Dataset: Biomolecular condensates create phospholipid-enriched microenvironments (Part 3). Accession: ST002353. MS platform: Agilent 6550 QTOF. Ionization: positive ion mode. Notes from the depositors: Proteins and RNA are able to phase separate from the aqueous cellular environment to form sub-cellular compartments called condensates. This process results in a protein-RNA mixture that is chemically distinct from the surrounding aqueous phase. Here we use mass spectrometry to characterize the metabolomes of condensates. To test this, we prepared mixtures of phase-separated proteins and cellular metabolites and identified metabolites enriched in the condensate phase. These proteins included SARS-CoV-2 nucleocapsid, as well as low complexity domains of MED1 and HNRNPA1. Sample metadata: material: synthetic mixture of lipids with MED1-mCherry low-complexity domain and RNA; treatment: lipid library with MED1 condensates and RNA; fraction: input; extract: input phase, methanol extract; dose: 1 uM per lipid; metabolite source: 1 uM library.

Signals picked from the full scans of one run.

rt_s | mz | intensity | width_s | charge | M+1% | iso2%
1546 | 46.062 | 1.8e5 | 5 | - | - | -
1546 | 270.205 | 1.3e5 | 8 | 1 | 18 | -
1547 | 356.242 | 9.9e4 | 15 | 1 | 24 | -
1597 | 225.144 | 1.3e6 | 14 | - | - | -
1597 | 237.216 | 2.3e5 | 14 | - | - | -
1597 | 322.128 | 1.6e5 | 14 | 1 | 20 | -
1597 | 343.106 | 1.3e5 | 14 | 1 | 14 | -
1597 | 279.155 | 7.8e4 | 14 | - | - | -
1597 | 292.109 | 6.6e4 | 14 | - | - | -
1597 | 236.167 | 6.5e4 | 14 | - | - | -
1597 | 291.190 | 5.6e4 | 14 | - | - | -
1597 | 335.227 | 4.4e4 | 14 | - | - | -
1597 | 249.179 | 3.7e4 | 14 | - | - | -
1597 | 249.215 | 3.6e4 | 14 | - | - | -
1597 | 224.123 | 3.2e4 | 14 | - | - | -
1600 | 321.125 | 1.2e6 | 14 | - | - | -
1600 | 294.201 | 5.4e5 | 14 | - | - | -
1600 | 235.164 | 4.0e5 | 14 | - | - | -
1600 | 223.200 | 3.8e5 | 14 | - | - | -
1600 | 251.232 | 3.7e5 | 14 | - | - | -
1600 | 294.173 | 2.7e5 | 14 | - | - | -
1600 | 226.147 | 1.8e5 | 14 | - | - | -
1600 | 309.114 | 1.7e5 | 14 | - | - | -
1600 | 235.088 | 1.3e5 | 14 | 1 | 12 | -
1600 | 197.148 | 8.3e4 | 14 | - | - | -
1600 | 249.103 | 7.1e4 | 14 | - | - | -
1600 | 255.118 | 5.0e4 | 14 | - | - | -
1600 | 209.147 | 4.9e4 | 14 | - | - | -
1600 | 160.055 | 4.3e4 | 14 | - | - | -
1600 | 215.122 | 4.0e4 | 14 | - | - | -
1600 | 195.096 | 3.3e4 | 14 | - | - | -
1600 | 327.201 | 3.2e4 | 14 | - | - | -
1603 | 307.109 | 7.9e6 | 14 | 1 | 11 | -
1603 | 293.170 | 1.4e6 | 14 | - | - | -
1603 | 325.197 | 9.4e5 | 14 | 1 | 22 | -
1603 | 221.112 | 7.8e5 | 14 | - | - | -
1603 | 294.096 | 2.3e5 | 14 | - | - | -
1603 | 310.198 | 2.3e5 | 14 | - | - | -
1603 | 312.184 | 1.8e5 | 14 | 1 | 16 | -
1603 | 219.132 | 1.4e5 | 14 | 1 | 17 | -
1603 | 209.184 | 1.3e5 | 14 | - | - | -
1603 | 310.230 | 1.1e5 | 14 | - | - | -
1603 | 278.178 | 1.1e5 | 14 | - | - | -
1603 | 302.191 | 1.0e5 | 14 | - | - | -
1603 | 149.018 | 9.0e4 | 14 | - | - | -
1603 | 169.080 | 7.8e4 | 14 | - | - | -
1603 | 224.203 | 6.7e4 | 14 | - | - | -
1603 | 118.081 | 6.3e4 | 14 | - | - | -
1603 | 115.034 | 4.7e4 | 14 | - | - | -
1603 | 141.085 | 3.6e4 | 14 | - | - | -
1603 | 163.034 | 3.2e4 | 14 | - | - | -
1606 | 293.093 | 2.0e6 | 14 | - | - | -
1606 | 315.075 | 2.4e5 | 14 | - | - | -
1606 | 209.112 | 1.2e5 | 14 | 1 | 15 | -
1606 | 263.231 | 4.7e4 | 14 | - | - | -
1606 | 267.118 | 4.2e4 | 14 | - | - | -
1606 | 149.054 | 4.2e4 | 14 | - | - | -
1606 | 174.071 | 3.8e4 | 14 | - | - | -
1606 | 328.206 | 3.2e4 | 14 | - | - | -
1606 | 177.083 | 3.1e4 | 14 | - | - | -
